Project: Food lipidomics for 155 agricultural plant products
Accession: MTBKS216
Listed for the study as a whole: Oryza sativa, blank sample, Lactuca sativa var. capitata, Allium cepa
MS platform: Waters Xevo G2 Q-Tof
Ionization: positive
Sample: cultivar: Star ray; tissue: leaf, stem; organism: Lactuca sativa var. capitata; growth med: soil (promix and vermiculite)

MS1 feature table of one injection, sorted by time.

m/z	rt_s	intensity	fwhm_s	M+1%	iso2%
213.112	19	7.2e2	2	-	-
127.043	19	5.8e2	2	-	-
239.129	19	4.2e2	2	-	-
211.101	19	4.2e2	2	-	-
227.135	19	3.8e2	3	-	-
565.164	19	3.2e2	2	-	-
247.051	19	3.1e2	1	-	-
183.103	19	8.6e2	1	-	-
155.109	19	7.9e2	4	-	-
489.212	19	6.6e2	2	-	-
417.139	19	5.1e2	2	-	-
645.280	19	4.4e2	3	-	-
193.148	19	3.8e2	2	-	-
225.113	19	3.4e2	2	-	-
487.100	19	3.2e2	4	-	-
197.116	19	1.0e3	1	-	-
319.124	19	9.1e2	2	-	-
601.214	19	8.8e2	3	-	-
425.172	19	5.5e2	2	-	-
135.106	19	3.5e2	2	-	-
427.169	19	3.3e2	4	-	-
200.068	19	8.3e2	2	-	-
189.042	19	6.9e2	1	-	-
365.103	19	5.7e2	1	-	-
389.160	19	4.8e2	2	-	-
182.195	19	4.6e2	2	-	-
237.119	19	3.5e2	4	-	-
445.214	19	3.5e2	1	-	-
477.156	19	3.1e2	3	-	-
165.105	20	9.0e2	3	-	-
416.170	20	8.9e2	2	-	-
215.160	20	7.7e2	1	-	-
431.138	20	4.4e2	2	-	-
209.118	20	4.3e2	3	-	-
237.153	20	3.9e2	2	-	-
172.137	20	3.6e2	2	-	-
249.150	20	3.2e2	3	-	-
271.195	20	3.1e2	2	-	-
444.202	20	1.1e3	3	-	-
170.130	20	5.6e2	4	-	-
